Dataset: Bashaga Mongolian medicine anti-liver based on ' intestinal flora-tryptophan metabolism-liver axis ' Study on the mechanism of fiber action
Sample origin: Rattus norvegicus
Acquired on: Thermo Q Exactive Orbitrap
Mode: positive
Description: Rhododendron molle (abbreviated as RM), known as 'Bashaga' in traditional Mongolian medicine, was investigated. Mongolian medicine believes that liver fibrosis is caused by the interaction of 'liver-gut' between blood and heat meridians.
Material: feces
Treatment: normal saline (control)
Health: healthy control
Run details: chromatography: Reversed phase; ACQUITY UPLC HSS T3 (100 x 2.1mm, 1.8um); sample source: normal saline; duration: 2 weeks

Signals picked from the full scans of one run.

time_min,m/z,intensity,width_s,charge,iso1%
8.44,355.2840,2.2e5,24,-,-
8.44,157.9888,1.7e5,130,-,-
8.44,329.1577,1.2e5,39,-,-
8.48,409.3315,1.6e6,9,1,25
8.48,359.2585,8.9e5,13,-,-
8.48,361.2739,8.3e5,7,-,-
8.48,398.2429,6.1e5,11,-,-
8.48,391.3209,4.3e5,9,-,-
8.48,377.2635,3.4e5,13,-,-
8.48,130.5220,1.5e5,94,-,-
8.48,101.5093,1.3e5,15,-,-
8.48,529.3397,1.1e5,15,-,-
8.48,415.2839,1.1e5,13,-,-
8.51,296.2587,2.2e6,7,-,-
8.51,366.2854,1.3e6,11,-,-
8.51,515.3194,9.2e5,9,1,27
8.51,452.3137,8.7e5,9,-,-
8.51,482.3247,7.0e5,7,-,-
8.51,313.2739,6.7e5,9,-,-
8.51,371.2408,5.8e5,11,-,-
8.51,351.2532,4.3e5,9,-,-
8.51,331.2846,4.2e5,11,-,-
8.51,747.4431,4.0e5,74,-,-
8.51,375.2531,3.7e5,13,-,-
8.51,151.0757,3.3e5,9,-,-
8.51,388.2229,1.8e5,30,-,-
8.51,251.1643,1.6e5,15,-,-
8.51,630.4068,1.5e5,39,-,-
8.51,806.4874,1.4e5,15,-,-
8.51,393.2989,1.4e5,22,-,-
8.51,863.5262,1.2e5,13,-,-
8.51,661.4066,1.2e5,9,-,-
8.51,162.1127,1.1e5,30,-,-
8.55,363.2897,1.2e6,11,-,-
8.55,401.2692,1.0e6,9,-,-
8.55,267.1957,9.4e5,9,-,-
8.55,400.2611,8.9e5,9,-,-
8.55,775.4383,7.7e5,17,1,39
8.55,399.2540,6.7e5,7,-,-
8.55,200.2278,6.5e5,70,-,-
8.55,422.2431,6.1e5,9,-,-
8.55,191.1069,4.8e5,11,-,-
8.55,433.3317,4.1e5,9,-,-
8.55,499.3403,3.8e5,9,-,-
8.55,445.3684,3.8e5,11,-,-
8.55,205.1227,3.2e5,17,-,-
8.55,323.2583,3.1e5,7,-,-
8.55,305.2476,2.9e5,13,-,-
8.55,130.1544,2.7e5,80,-,-
8.55,337.2850,2.4e5,13,-,-
8.55,200.2223,1.6e5,65,-,-
8.55,330.3007,1.5e5,26,-,-
8.55,371.3159,1.4e5,11,-,-
8.55,158.1907,1.4e5,96,-,-
8.55,229.2722,1.3e5,22,-,-
8.55,282.9108,1.2e5,96,-,-
8.55,116.1075,1.2e5,15,-,-
8.59,374.2253,9.8e5,85,-,-
8.59,345.2044,8.7e5,24,-,-
8.59,413.3418,3.1e5,22,-,-
8.59,395.2411,2.7e5,17,-,-
8.59,453.3368,1.6e5,22,-,-
8.59,243.0027,1.4e5,41,-,-
8.59,389.2687,1.2e5,9,-,-
8.62,121.0288,1.1e6,9,-,-
8.62,212.1436,7.8e5,11,-,-
8.62,301.1413,6.6e5,9,-,-
8.62,322.2592,4.0e5,6,-,-
8.62,243.2110,3.5e5,11,-,-
8.62,382.4409,2.5e5,9,-,-
8.62,419.3522,1.7e5,24,-,-
8.66,326.1969,2.3e6,9,-,-
8.66,338.2693,1.4e6,9,-,-
8.66,353.1623,8.6e5,9,-,-
8.66,261.2216,8.2e5,11,-,-
8.66,181.1590,7.7e5,9,-,-
8.66,395.2771,5.1e5,9,-,-
8.66,251.2007,4.1e5,11,-,-
8.66,326.2693,3.7e5,9,-,-
8.66,732.5104,3.7e5,6,-,-
8.66,429.3734,2.2e5,17,-,-
8.66,630.4788,2.1e5,24,-,-
8.66,479.2776,1.4e5,22,-,-
8.70,441.3733,2.2e6,9,1,36
8.70,323.2736,1.8e6,6,-,-
8.70,149.1328,1.5e6,9,-,-
8.70,177.1640,1.4e6,9,-,-
8.70,515.2786,1.4e6,6,-,-
8.70,398.2205,1.3e6,9,-,-
8.70,163.1484,1.3e6,9,-,-
8.70,437.3418,1.2e6,9,1,36
8.70,485.3091,1.2e6,6,-,-
8.70,135.1171,1.2e6,9,-,-
8.70,647.4500,1.1e6,11,1,38
8.70,249.1851,1.1e6,9,-,-
8.70,649.4655,1.0e6,9,-,-
8.70,263.2009,9.7e5,11,-,-
8.70,191.1796,8.7e5,9,-,-
8.70,455.3140,8.3e5,22,-,-
8.70,195.1384,7.9e5,9,-,-
8.70,487.3761,7.0e5,15,-,-
8.70,213.1851,6.8e5,6,-,-
8.70,223.1696,6.6e5,9,-,-
8.70,121.1016,6.6e5,9,-,-
8.70,476.3467,6.4e5,9,-,-
8.70,112.5201,6.0e5,28,-,-
8.70,245.2266,5.9e5,6,-,-
8.70,645.4331,5.8e5,9,1,49
8.70,195.1748,5.6e5,9,-,-
8.70,205.1590,5.5e5,9,-,-
8.70,209.1902,5.2e5,9,-,-
8.70,411.3630,5.0e5,35,-,-
8.70,205.1953,5.0e5,9,-,-
8.70,531.3661,4.9e5,6,-,-
8.70,153.1276,4.8e5,9,-,-
8.70,503.3355,4.3e5,11,-,-
8.70,303.2320,4.0e5,11,-,-
8.70,345.7061,3.8e5,41,-,-
8.70,151.1120,3.3e5,9,-,-
8.70,237.1851,3.3e5,6,-,-
8.70,471.3462,2.9e5,19,-,-
8.70,137.1327,2.8e5,19,-,-
8.70,149.0964,2.7e5,35,-,-
8.70,181.1226,2.7e5,13,-,-
8.70,275.2008,2.6e5,46,-,-
8.70,169.1226,2.6e5,15,-,-
8.70,679.4759,2.5e5,9,-,-
8.70,447.2906,2.4e5,54,-,-
8.70,395.3679,2.3e5,13,-,-
8.70,558.3850,2.1e5,70,-,-
8.70,151.1484,1.9e5,13,-,-
8.70,605.4410,1.9e5,46,-,-
8.70,501.3196,1.9e5,9,-,-
8.70,459.3101,1.8e5,28,-,-
8.70,499.3041,1.8e5,13,-,-
8.70,221.1538,1.5e5,13,-,-
8.70,834.5403,1.5e5,20,-,-
8.70,415.3573,1.4e5,20,-,-
8.70,487.3406,1.4e5,13,-,-
8.70,157.9943,1.3e5,26,-,-
8.70,109.5158,1.3e5,20,-,-
8.73,625.4082,4.9e5,7,-,-
8.73,228.2325,3.2e5,13,-,-
8.77,483.3451,8.5e5,9,-,-
8.77,524.3714,5.8e5,9,-,-
8.77,661.4622,4.0e5,9,-,-
8.77,453.2984,2.0e5,15,-,-
8.77,591.4619,1.4e5,30,-,-
8.80,644.4580,9.0e5,9,-,-
8.80,443.3162,7.5e5,9,1,46
8.80,504.3065,5.0e5,9,-,-
8.80,132.0355,4.6e5,65,-,-
8.80,397.3105,4.6e5,17,-,-
8.80,383.3678,2.7e5,28,-,-
8.80,447.3475,2.3e5,15,-,-
8.80,291.1958,1.7e5,37,-,-
8.80,401.3419,1.5e5,20,-,-
8.80,412.3659,1.4e5,28,-,-
8.80,688.5204,1.3e5,33,-,-
8.84,399.3263,1.9e6,9,1,28
8.84,600.4323,1.5e6,9,-,-
8.84,403.2463,1.2e6,54,2,53
8.84,261.2217,1.2e6,9,-,-
8.84,335.2583,1.1e6,6,-,-
8.84,441.2617,8.3e5,15,-,-
8.84,286.2742,7.9e5,13,-,-
8.84,357.3000,6.8e5,13,-,-
8.84,305.2689,6.2e5,6,-,-
8.84,617.4346,6.2e5,6,-,-
8.84,450.3583,6.1e5,11,-,-
8.84,112.5199,5.1e5,13,-,-
8.84,339.2898,5.0e5,11,-,-
8.84,536.3798,4.6e5,9,-,-
8.84,832.5264,4.4e5,15,1,45
8.84,327.2513,4.1e5,9,-,-
8.84,330.3003,1.6e5,26,-,-
8.84,309.2427,1.5e5,15,-,-
8.88,439.2468,1.8e6,13,-,-
8.88,541.3352,1.2e6,13,1,32
8.88,427.3217,1.2e6,11,1,43
8.88,213.1851,9.7e5,9,-,-
8.88,199.1696,9.1e5,11,-,-
8.88,209.1902,8.8e5,9,-,-
8.88,227.2007,8.5e5,9,-,-
8.88,153.1276,7.9e5,9,-,-
8.88,181.1590,7.7e5,9,-,-
8.88,167.1433,7.4e5,11,-,-
8.88,195.1748,7.3e5,13,-,-
8.88,185.1540,7.2e5,17,-,-
8.88,517.2910,7.0e5,28,1,28
8.88,396.2046,6.7e5,9,-,-
8.88,171.1383,6.7e5,17,-,-
8.88,595.4209,6.4e5,6,-,-
8.88,441.2425,6.3e5,9,-,-
8.88,157.1226,5.4e5,13,-,-
8.88,139.1120,5.4e5,15,-,-
8.88,223.2058,4.5e5,9,-,-
8.88,143.1070,4.2e5,9,-,-
8.88,125.0965,3.8e5,9,-,-
8.88,371.2584,3.3e5,15,-,-
8.88,307.2271,2.3e5,15,-,-
8.88,115.0758,2.2e5,19,-,-
8.88,517.3892,1.7e5,48,-,-
8.91,203.1433,2.2e6,9,-,-
8.91,231.1746,1.4e6,9,-,-
8.91,191.1796,1.1e6,11,-,-
8.91,163.1484,9.9e5,13,-,-
8.91,573.4088,8.7e5,9,2,55
8.91,207.1747,8.4e5,13,-,-
8.91,135.1171,8.4e5,13,-,-
8.91,396.2198,8.3e5,13,-,-
8.91,481.2930,7.2e5,11,-,-
8.91,515.3715,6.1e5,9,-,-
8.91,285.2425,5.8e5,11,-,-
8.91,372.2901,5.7e5,9,-,-
8.91,191.1433,5.3e5,9,-,-
8.91,586.4183,4.8e5,9,-,-
8.91,205.1953,4.3e5,15,-,-
8.91,185.1328,4.1e5,11,-,-
8.91,633.4701,3.8e5,9,-,-
8.91,109.1018,3.6e5,13,-,-
8.91,291.2322,3.4e5,15,-,-
8.91,433.2927,2.9e5,11,-,-
8.91,395.2234,2.9e5,6,-,-
8.91,381.3153,2.6e5,17,-,-
8.91,505.3513,2.5e5,22,-,-
8.91,456.3179,2.4e5,19,-,-
8.91,349.2350,2.3e5,13,-,-
8.91,189.1276,1.4e5,17,-,-
8.91,702.4630,1.3e5,20,-,-
8.95,189.1640,2.2e6,11,-,-
8.95,313.2528,2.2e6,9,-,-
8.95,203.1798,2.0e6,9,-,-
8.95,331.2633,1.9e6,9,-,-
8.95,556.4058,1.8e6,9,1,31
8.95,219.1746,1.7e6,9,-,-
8.95,259.2059,1.6e6,9,-,-
8.95,217.1954,1.4e6,9,-,-
8.95,327.2684,1.4e6,9,-,-
8.95,175.1485,1.3e6,11,-,-
8.95,468.3840,1.3e6,6,-,-
8.95,349.2740,1.2e6,13,-,-
8.95,497.3607,1.1e6,9,-,-
8.95,531.3664,1.0e6,9,-,-
8.95,375.2899,9.5e5,11,-,-
8.95,233.1902,9.4e5,9,-,-
8.95,201.1640,9.3e5,9,-,-
8.95,133.1015,8.8e5,11,-,-
8.95,215.1796,8.7e5,11,-,-
8.95,159.1171,8.3e5,9,-,-
8.95,193.1590,7.9e5,9,-,-
8.95,205.1590,7.8e5,9,-,-
8.95,161.1327,7.8e5,9,-,-
8.95,530.3656,7.7e5,11,-,-
8.95,339.2684,7.5e5,6,-,-
8.95,173.1327,7.4e5,11,-,-
8.95,121.1016,7.1e5,11,-,-
8.95,147.1170,7.1e5,11,-,-
8.95,217.1590,5.5e5,9,-,-
8.95,498.3228,5.3e5,11,-,-
8.95,119.0860,5.2e5,11,-,-
8.95,377.2693,5.1e5,13,-,-
8.95,145.1014,4.9e5,9,-,-
8.95,187.1484,4.7e5,11,-,-
8.95,629.4750,4.4e5,13,-,-
8.95,629.4394,4.2e5,11,-,-
8.95,174.9570,4.0e5,13,-,-
8.95,397.3468,3.9e5,11,-,-
8.95,490.3726,3.8e5,15,-,-
8.95,501.3566,3.4e5,13,-,-
8.95,529.3526,3.1e5,11,-,-
8.95,648.4522,2.9e5,9,-,-
8.95,130.1545,2.8e5,35,-,-
8.95,491.3737,2.8e5,50,-,-
8.95,131.0858,2.7e5,11,-,-
8.95,285.2217,2.5e5,11,-,-
8.95,107.0861,2.1e5,28,-,-
8.95,748.4452,1.9e5,24,-,-
8.95,325.9375,1.5e5,24,-,-
8.98,385.3104,2.0e6,7,-,-
8.98,457.2929,1.3e6,9,-,-
8.98,551.3957,1.2e6,9,2,61
8.98,417.3001,6.7e5,7,-,-
8.98,374.7270,5.8e5,30,2,29
8.98,229.1953,4.1e5,11,-,-
8.98,405.3519,3.6e5,15,-,-
8.98,465.2983,3.2e5,11,-,-
8.98,805.4852,3.2e5,65,1,64
8.98,324.2020,1.8e5,28,-,-
8.98,435.3475,1.7e5,28,-,-
9.02,347.2947,9.9e5,11,-,-
9.02,405.2997,9.4e5,13,-,-
9.02,437.3036,5.2e5,7,-,-
9.02,224.0564,4.8e5,13,-,-
9.02,415.3207,4.6e5,11,-,-
9.02,615.3151,4.0e5,11,-,-
9.02,469.3303,2.4e5,30,-,-
9.02,500.3794,1.8e5,9,-,-
9.02,470.2757,1.5e5,13,-,-
9.06,585.4725,1.7e6,7,-,-
9.06,509.8475,7.5e5,7,-,-
9.06,833.4795,4.4e5,22,1,49
9.06,498.8564,4.2e5,7,-,-
9.06,401.3420,3.1e5,11,-,-
9.06,529.3375,2.6e5,39,-,-
9.06,112.9672,2.1e5,232,-,-
9.06,391.2843,2.0e5,9,-,-
9.06,373.2739,1.8e5,11,-,-
9.06,513.3557,1.8e5,26,-,-
9.06,100.0134,1.7e5,39,-,-
9.06,384.2384,1.4e5,137,-,-
9.06,281.2115,1.3e5,13,-,-
9.09,389.2688,2.2e6,13,-,-
9.09,499.3247,1.8e6,11,1,33
9.09,487.8340,1.6e6,7,2,38
9.09,365.2690,1.2e6,7,-,-
9.09,476.8427,7.5e5,9,-,-
9.09,295.2634,6.5e5,15,-,-
9.09,263.1579,6.3e5,9,-,-
9.09,473.3091,5.3e5,11,-,-
9.09,492.3783,5.1e5,7,-,-
9.09,546.3535,4.4e5,9,-,-
9.09,412.2569,3.9e5,20,-,-
9.09,717.3959,3.4e5,28,-,-
9.09,108.0233,1.9e5,13,-,-
9.09,847.5494,1.9e5,17,2,107
9.09,223.1118,1.8e5,20,-,-
9.09,870.0645,1.7e5,13,-,-
9.09,162.1127,1.7e5,11,-,-
9.09,208.0211,1.3e5,15,-,-
9.09,182.0224,1.1e5,13,-,-
9.13,310.2742,2.1e6,11,1,17
9.13,371.2947,1.2e6,11,-,-
9.13,454.8298,8.6e5,9,-,-
9.13,293.2477,4.7e5,7,-,-
9.13,433.3680,4.4e5,7,-,-
9.13,429.3737,2.9e5,26,-,-
9.13,541.8118,2.1e5,22,-,-
9.17,457.3680,2.2e6,9,1,24
9.17,465.8210,1.2e6,9,1,18
9.17,399.3262,1.0e6,22,-,-
9.17,429.2827,8.9e5,6,-,-
9.17,908.6520,5.5e5,9,-,-
9.17,359.2019,5.3e5,15,2,51
9.17,413.3421,3.5e5,17,-,-
9.17,473.3266,3.4e5,13,-,-
9.17,519.4051,2.8e5,39,-,-
9.17,446.2647,2.5e5,43,-,-
9.17,494.3690,2.4e5,9,-,-
9.17,825.5361,2.1e5,11,-,-
9.17,864.5291,1.4e5,33,-,-
9.20,443.8078,1.8e6,9,2,50
9.20,864.6254,1.3e6,9,1,47
9.20,432.8167,1.3e6,9,2,50
9.20,432.2673,1.1e6,50,2,53
9.20,359.2948,7.4e5,11,-,-
9.20,309.2424,6.7e5,11,-,-
9.20,309.2789,4.6e5,9,-,-
9.20,484.4726,4.3e5,11,-,-
9.20,424.3047,4.0e5,9,-,-
9.20,803.5236,2.0e5,13,2,100
9.20,111.0169,1.4e5,30,-,-
9.24,396.2045,1.2e6,9,-,-
9.24,421.7945,1.1e6,9,-,-
9.24,411.3261,1.1e6,9,-,-
9.24,419.3166,8.2e5,9,-,-
9.24,255.0840,7.2e5,6,-,-
9.24,411.3058,3.6e5,11,-,-
9.24,344.3162,3.1e5,15,-,-
9.24,453.3358,1.6e5,9,-,-
9.24,291.2321,1.3e5,22,-,-
9.27,385.2564,9.0e5,11,-,-
9.27,421.3403,6.1e5,7,-,-
9.27,399.3586,5.0e5,13,-,-
9.27,307.2271,4.2e5,9,-,-
9.27,341.3052,3.9e5,13,-,-
9.27,315.2897,1.7e5,20,-,-
9.27,326.1964,1.3e5,26,-,-
9.27,151.1120,1.3e5,11,-,-
9.31,247.2059,2.0e6,7,-,-
9.31,501.3401,1.9e6,9,-,-
9.31,189.1640,1.9e6,9,-,-
9.31,233.1902,1.7e6,9,-,-
9.31,355.2821,1.6e6,9,-,-
9.31,177.1640,1.6e6,9,-,-
9.31,482.3997,1.6e6,7,-,-
9.31,365.3207,1.4e6,9,-,-
9.31,245.1903,1.4e6,13,-,-
9.31,175.1484,1.3e6,9,-,-
9.31,497.3607,1.3e6,19,1,40
9.31,201.1640,1.2e6,7,-,-
9.31,229.1953,1.2e6,7,-,-
9.31,215.1797,1.2e6,9,-,-
9.31,195.1747,1.1e6,7,-,-
9.31,205.1590,1.0e6,7,-,-
9.31,149.1327,9.6e5,9,-,-
9.31,191.1795,9.0e5,11,-,-
9.31,161.1327,9.0e5,9,-,-
9.31,315.2687,8.9e5,7,-,-
9.31,133.1014,8.7e5,9,-,-
